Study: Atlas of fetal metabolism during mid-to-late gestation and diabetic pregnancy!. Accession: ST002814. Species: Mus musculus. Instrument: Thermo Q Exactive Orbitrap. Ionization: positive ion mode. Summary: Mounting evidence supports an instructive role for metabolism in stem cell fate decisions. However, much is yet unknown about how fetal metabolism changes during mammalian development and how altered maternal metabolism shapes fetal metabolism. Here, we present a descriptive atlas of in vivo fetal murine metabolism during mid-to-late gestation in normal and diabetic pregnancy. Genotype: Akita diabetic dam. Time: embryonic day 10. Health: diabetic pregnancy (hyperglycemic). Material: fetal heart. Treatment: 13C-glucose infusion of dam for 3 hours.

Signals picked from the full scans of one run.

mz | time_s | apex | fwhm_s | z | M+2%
306.0304 | 423 | 5.1e4 | 15 | - | -
212.0751 | 423 | 5.0e4 | 95 | - | -
320.0751 | 423 | 4.9e4 | 12 | - | -
120.0760 | 423 | 4.5e4 | 15 | - | -
205.0826 | 423 | 4.5e4 | 16 | - | -
401.2153 | 423 | 4.4e4 | 28 | - | -
193.0826 | 423 | 3.4e4 | 25 | - | -
331.1541 | 426 | 2.8e5 | 12 | - | -
209.0735 | 426 | 2.7e5 | 25 | - | -
361.0884 | 426 | 2.2e5 | 19 | - | -
229.1190 | 426 | 2.1e5 | 47 | 1 | 23
244.0799 | 426 | 1.9e5 | 19 | - | -
193.0955 | 426 | 1.5e5 | 22 | - | -
174.0880 | 426 | 1.3e5 | 25 | - | -
206.0634 | 426 | 1.3e5 | 19 | - | -
312.1389 | 426 | 9.9e4 | 31 | - | -
258.0805 | 426 | 9.6e4 | 22 | - | -
194.1030 | 426 | 9.2e4 | 18 | - | -
472.1844 | 426 | 8.8e4 | 18 | - | -
245.0751 | 426 | 8.2e4 | 12 | - | -
378.0816 | 426 | 6.8e4 | 19 | - | -
312.1175 | 426 | 6.4e4 | 15 | - | -
141.0299 | 426 | 3.9e4 | 12 | - | -
219.0982 | 426 | 3.8e4 | 31 | - | -
233.1139 | 426 | 3.8e4 | 31 | - | -
414.1414 | 426 | 3.5e4 | 12 | - | -
330.1706 | 426 | 3.4e4 | 57 | - | -
245.1503 | 426 | 3.1e4 | 25 | - | -
446.1601 | 429 | 2.6e5 | 22 | 1 | -
258.1222 | 429 | 2.6e5 | 22 | - | -
259.1085 | 429 | 2.6e5 | 22 | - | -
250.0518 | 429 | 1.9e5 | 19 | - | -
258.0571 | 429 | 1.8e5 | 22 | - | -
203.1398 | 429 | 1.6e5 | 22 | - | -
258.0884 | 429 | 1.4e5 | 25 | - | -
315.1592 | 429 | 1.3e5 | 19 | - | -
219.1346 | 429 | 1.2e5 | 15 | - | -
258.1377 | 429 | 1.0e5 | 28 | - | -
405.0697 | 429 | 8.2e4 | 16 | - | -
469.1991 | 429 | 7.7e4 | 12 | - | -
445.1645 | 429 | 7.3e4 | 22 | - | -
229.1555 | 429 | 4.2e4 | 22 | - | -
190.0717 | 429 | 3.3e4 | 31 | - | -
272.1257 | 429 | 2.3e4 | 15 | - | -
284.1078 | 432 | 2.3e5 | 25 | 1 | -
296.0666 | 432 | 2.0e5 | 16 | - | -
124.9995 | 432 | 1.5e5 | 19 | - | -
192.1600 | 432 | 1.2e5 | 25 | - | -
104.1078 | 432 | 1.1e5 | 19 | - | -
296.2586 | 432 | 8.5e4 | 16 | - | -
184.0738 | 432 | 8.4e4 | 34 | - | -
283.1107 | 432 | 6.3e4 | 15 | - | -
98.9841 | 432 | 5.2e4 | 12 | - | -
299.3065 | 432 | 4.9e4 | 12 | - | -
262.1038 | 432 | 4.7e4 | 15 | - | -
178.0593 | 432 | 4.5e4 | 12 | - | -
201.1605 | 432 | 4.1e4 | 34 | - | -
256.2643 | 432 | 3.6e4 | 41 | - | -
332.0928 | 432 | 3.5e4 | 22 | - | -
170.1181 | 432 | 2.9e4 | 40 | - | -
321.1664 | 432 | 2.6e4 | 16 | - | -
258.0842 | 435 | 1.8e5 | 16 | - | -
343.1542 | 435 | 1.2e5 | 19 | - | -
258.0049 | 435 | 1.1e5 | 19 | - | -
261.1091 | 435 | 1.1e5 | 22 | - | -
90.0645 | 435 | 1.1e5 | 25 | - | -
391.1023 | 435 | 9.2e4 | 16 | - | -
335.0957 | 435 | 8.6e4 | 19 | - | -
258.1623 | 435 | 8.4e4 | 28 | - | -
328.1874 | 435 | 6.0e4 | 19 | - | -
196.0611 | 435 | 4.7e4 | 22 | - | -
90.0621 | 435 | 4.2e4 | 19 | - | -
205.1076 | 435 | 3.6e4 | 15 | - | -
306.0623 | 435 | 3.0e4 | 12 | - | -
90.0605 | 435 | 2.8e4 | 12 | - | -
132.0876 | 438 | 2.7e5 | 22 | - | -
263.1467 | 438 | 2.4e5 | 15 | - | -
284.0806 | 438 | 1.9e5 | 22 | 1 | -
90.0653 | 438 | 1.8e5 | 12 | - | -
315.1499 | 438 | 1.5e5 | 31 | - | -
343.1652 | 438 | 1.4e5 | 28 | - | -
270.1191 | 438 | 1.4e5 | 28 | 1 | -
389.1805 | 438 | 1.3e5 | 19 | - | -
245.0809 | 438 | 1.3e5 | 16 | - | -
273.0191 | 438 | 8.0e4 | 19 | - | -
364.1179 | 438 | 7.1e4 | 31 | - | -
90.0448 | 438 | 6.4e4 | 15 | - | -
374.0929 | 438 | 6.1e4 | 16 | - | -
198.1244 | 438 | 4.9e4 | 31 | - | -
617.1808 | 438 | 4.3e4 | 75 | - | -
114.0556 | 438 | 2.5e4 | 22 | - | -
773.0797 | 441 | 2.4e5 | 25 | - | -
114.0668 | 441 | 2.2e5 | 28 | - | -
523.0496 | 441 | 2.0e5 | 12 | - | -
311.1363 | 441 | 1.6e5 | 31 | - | -
156.0703 | 441 | 9.1e4 | 37 | - | -
301.1433 | 441 | 8.1e4 | 22 | - | -
405.2102 | 441 | 7.7e4 | 22 | - | -
87.0794 | 441 | 7.0e4 | 19 | - | -
72.0560 | 441 | 6.4e4 | 19 | - | -
